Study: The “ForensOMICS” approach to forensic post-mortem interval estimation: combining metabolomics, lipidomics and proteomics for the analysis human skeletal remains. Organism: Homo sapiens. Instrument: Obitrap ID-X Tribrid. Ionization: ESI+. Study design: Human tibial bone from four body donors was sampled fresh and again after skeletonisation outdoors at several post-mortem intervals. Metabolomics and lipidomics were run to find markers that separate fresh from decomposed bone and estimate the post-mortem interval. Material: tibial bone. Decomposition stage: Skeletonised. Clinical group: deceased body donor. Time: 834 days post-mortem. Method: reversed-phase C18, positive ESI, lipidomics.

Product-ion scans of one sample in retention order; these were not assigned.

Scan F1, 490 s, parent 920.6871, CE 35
<pre>
133.0857(65)
158.9511(46)
170.8345(52)
171.9595(46)
188.8943(49)
199.9303(50)
200.1843(60)
305.0724(53)
331.1157(62)
338.9574(59)
379.4216(60)
381.7615(63)
404.1208(60)
410.1845(54)
434.0563(59)
463.9440(62)
904.6681(100)
</pre>

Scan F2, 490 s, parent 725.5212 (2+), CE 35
<pre>
133.0858(82)
173.4582(100)
173.4673(17)
177.1121(46)
184.1031(11)
221.1388(12)
274.8837(11)
306.3462(11)
323.6426(14)
341.3417(16)
492.2091(12)
497.5311(13)
505.8902(11)
662.7183(12)
718.0085(20)
788.8469(14)
961.5944(14)
1139.9495(12)
</pre>

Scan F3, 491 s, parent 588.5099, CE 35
<pre>
89.0595(1)
112.8688(1)
133.0860(1)
150.1465(1)
404.1894(1)
512.1863(1)
570.5007(2)
588.5096(100)
</pre>

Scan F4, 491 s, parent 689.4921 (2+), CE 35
<pre>
133.0858(100)
134.0890(39)
147.3431(41)
147.3526(50)
147.3623(73)
147.3720(36)
173.4564(96)
173.4655(75)
177.1119(76)
275.5839(26)
421.6315(29)
504.7391(26)
532.2036(33)
538.5685(31)
539.5297(27)
545.2325(29)
681.9799(42)
710.3958(29)
</pre>

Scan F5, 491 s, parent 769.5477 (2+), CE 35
<pre>
131.0703(9)
133.0857(100)
173.4577(90)
173.4673(29)
177.1121(50)
221.1383(27)
283.1746(12)
297.3148(11)
309.1916(11)
325.7687(9)
341.3419(15)
385.3696(12)
397.2445(9)
761.5362(18)
769.5453(24)
773.5232(9)
1004.6195(12)
1096.5203(9)
</pre>

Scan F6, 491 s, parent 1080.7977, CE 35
<pre>
108.0278(26)
110.1471(29)
121.8643(30)
133.0858(100)
166.9922(38)
214.7698(39)
495.4817(41)
567.8919(45)
</pre>

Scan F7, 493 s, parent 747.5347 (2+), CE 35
<pre>
133.0858(51)
134.0894(9)
173.4623(100)
177.1122(25)
178.1160(7)
184.0736(14)
221.1380(16)
221.6393(8)
282.2798(10)
327.2015(9)
548.3340(7)
549.3386(14)
731.5421(22)
740.0256(13)
749.0382(9)
749.5272(11)
964.8604(8)
990.2199(7)
</pre>

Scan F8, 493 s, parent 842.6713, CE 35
<pre>
92.9300(31)
169.7882(44)
178.9317(48)
183.2090(59)
222.2167(64)
303.7710(67)
312.3262(99)
372.9754(57)
630.7159(63)
667.2216(67)
797.6461(100)
</pre>

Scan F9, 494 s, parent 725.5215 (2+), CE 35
<pre>
131.0701(13)
133.0858(100)
173.4557(64)
173.4655(71)
177.1120(34)
221.1380(13)
315.0841(14)
344.0322(15)
346.2101(14)
367.3364(26)
379.0766(15)
383.3318(42)
584.1842(15)
598.7728(15)
837.6151(15)
1142.5775(16)
1214.8756(16)
1385.4041(16)
</pre>

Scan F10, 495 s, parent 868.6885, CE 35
<pre>
96.0311(45)
121.8968(51)
123.0282(48)
138.9810(54)
178.8595(65)
189.7944(67)
260.8848(68)
402.1477(79)
665.6237(86)
752.8562(100)
752.9387(75)
756.8989(72)
806.6558(90)
</pre>

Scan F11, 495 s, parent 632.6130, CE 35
<pre>
105.0698(7)
283.2636(1)
528.5520(3)
632.6138(100)
</pre>

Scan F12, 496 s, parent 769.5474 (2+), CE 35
<pre>
133.0858(92)
173.4598(100)
177.1121(45)
199.1254(19)
221.1384(33)
243.1506(11)
265.1644(10)
309.1909(9)
341.3418(17)
385.3683(10)
514.2730(9)
761.0343(11)
761.5386(20)
769.5449(18)
899.5376(11)
960.5929(9)
1213.8783(13)
1345.9454(10)
</pre>

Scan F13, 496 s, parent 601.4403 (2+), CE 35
<pre>
117.0909(13)
133.0858(100)
134.0889(10)
147.3558(21)
147.3664(13)
147.3763(10)
173.4548(14)
173.4641(37)
177.1122(40)
178.1157(12)
221.1382(15)
221.6398(10)
266.1676(9)
309.1909(15)
320.1970(9)
416.2571(10)
417.2603(21)
585.4494(15)
</pre>

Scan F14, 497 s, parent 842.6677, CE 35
<pre>
98.0188(49)
115.8906(49)
119.9510(58)
141.1660(52)
204.9302(66)
274.7263(79)
359.0619(78)
409.7555(100)
640.5697(88)
797.6372(93)
</pre>

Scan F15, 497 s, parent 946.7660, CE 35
<pre>
98.9421(29)
101.9779(29)
124.9710(35)
133.0860(100)
135.1165(36)
149.9231(39)
177.8649(41)
264.2701(48)
490.9789(54)
493.9019(64)
710.9682(50)
</pre>

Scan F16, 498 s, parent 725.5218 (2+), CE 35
<pre>
133.0858(100)
173.4560(39)
173.4656(37)
175.0964(9)
177.1121(44)
199.1252(16)
221.1382(23)
265.1649(8)
341.3425(21)
383.3317(10)
384.3353(10)
717.5079(13)
725.5227(20)
1004.6219(14)
1092.6760(9)
1124.8247(10)
1213.8778(9)
1380.0431(9)
</pre>

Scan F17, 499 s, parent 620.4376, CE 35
<pre>
87.0440(12)
89.0596(48)
99.0964(8)
121.0648(14)
133.0858(43)
165.0912(9)
177.1124(14)
227.2007(20)
233.1902(14)
239.1487(22)
277.2170(20)
421.3522(7)
573.1564(7)
576.1036(9)
603.4117(26)
620.4423(100)
</pre>

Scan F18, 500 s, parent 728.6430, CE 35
<pre>
89.0603(100)
97.1016(14)
133.0869(55)
144.8605(14)
166.0760(12)
172.8415(14)
177.1133(25)
189.1130(16)
227.1298(38)
314.8640(13)
321.2809(13)
358.6881(14)
367.3388(26)
455.3412(33)
483.3724(42)
523.4738(28)
566.1054(13)
711.5694(52)
</pre>

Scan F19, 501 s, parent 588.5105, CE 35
<pre>
75.0696(1)
84.9952(1)
89.0595(2)
105.0699(1)
122.0314(1)
133.0857(1)
261.7884(1)
324.2594(1)
527.8553(1)
553.5489(1)
570.4966(2)
588.5093(100)
</pre>

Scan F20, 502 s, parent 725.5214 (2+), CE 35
<pre>
133.0858(72)
145.1011(7)
159.1167(7)
173.4573(46)
173.4667(18)
177.1121(31)
199.1250(7)
221.1386(15)
283.1758(7)
297.3159(7)
367.3370(100)
383.3316(52)
386.3726(8)
591.8721(7)
717.5099(14)
960.5853(8)
1175.8777(7)
1213.8762(9)
</pre>

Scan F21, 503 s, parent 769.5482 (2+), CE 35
<pre>
131.0700(8)
133.0858(100)
173.4614(96)
175.0959(8)
177.1121(53)
199.1250(11)
221.1385(21)
309.1912(12)
341.3411(15)
385.3681(10)
761.5338(10)
769.5476(14)
811.4937(9)
1004.6158(9)
1048.6429(9)
1169.8490(9)
1301.9445(9)
1481.1500(9)
</pre>

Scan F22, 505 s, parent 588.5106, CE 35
<pre>
75.9919(1)
89.0597(2)
98.9171(1)
121.9439(1)
333.9752(1)
339.8977(1)
350.7879(1)
373.7308(1)
389.0162(1)
444.8168(1)
526.3514(1)
553.4703(1)
570.4990(2)
588.5096(100)
</pre>

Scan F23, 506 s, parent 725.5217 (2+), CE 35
<pre>
133.0858(73)
173.4612(100)
175.6841(6)
177.1120(38)
221.1384(21)
223.1530(6)
246.2177(6)
265.1651(9)
277.4573(6)
341.3420(18)
353.2176(6)
367.3366(14)
368.3384(6)
385.3682(8)
717.5101(10)
725.5226(22)
916.5691(8)
1125.8208(7)
</pre>

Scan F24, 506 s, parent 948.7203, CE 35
<pre>
95.0524(31)
111.9634(36)
112.0711(43)
113.1440(38)
117.0909(53)
133.0857(100)
167.7964(53)
193.2049(62)
219.1231(62)
479.1364(64)
738.2883(75)
858.1057(68)
932.6984(83)
</pre>

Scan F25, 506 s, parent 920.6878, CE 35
<pre>
106.9653(40)
133.0861(75)
177.1116(100)
257.2538(55)
309.3489(66)
318.7629(63)
440.1750(65)
705.5647(71)
851.5138(71)
868.6667(71)
904.6619(70)
</pre>

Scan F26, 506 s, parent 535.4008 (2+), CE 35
<pre>
117.0911(18)
133.0858(100)
147.3520(24)
147.3619(34)
147.3728(22)
147.3826(15)
173.4624(86)
177.1121(51)
199.1249(16)
221.1382(28)
221.6399(20)
299.0612(26)
406.7517(28)
506.3434(14)
549.0854(15)
679.4098(14)
822.1855(14)
902.0657(16)
</pre>

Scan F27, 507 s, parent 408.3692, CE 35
<pre>
66.0184(29)
80.9478(49)
89.0597(85)
90.0632(34)
133.0857(43)
161.8419(33)
165.8956(32)
189.1934(39)
192.9354(34)
195.1229(100)
196.1267(70)
242.2198(42)
323.8558(32)
364.3131(42)
368.2191(35)
</pre>

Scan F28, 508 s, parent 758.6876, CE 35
<pre>
89.0595(15)
117.8488(17)
119.0805(14)
145.0633(16)
168.8149(16)
177.0649(19)
178.8700(19)
205.1078(19)
218.7447(18)
228.2681(20)
267.8483(21)
283.2635(38)
299.0619(100)
349.4012(30)
359.0289(33)
395.1914(22)
399.0612(23)
694.1429(25)
</pre>

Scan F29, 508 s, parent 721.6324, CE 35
<pre>
152.1444(2)
353.2328(16)
682.5881(2)
721.6379(100)
</pre>

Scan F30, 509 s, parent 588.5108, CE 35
<pre>
89.0596(2)
124.9363(1)
133.9562(1)
218.1771(1)
242.0791(1)
408.1138(1)
469.4974(1)
570.4991(2)
588.5093(100)
</pre>
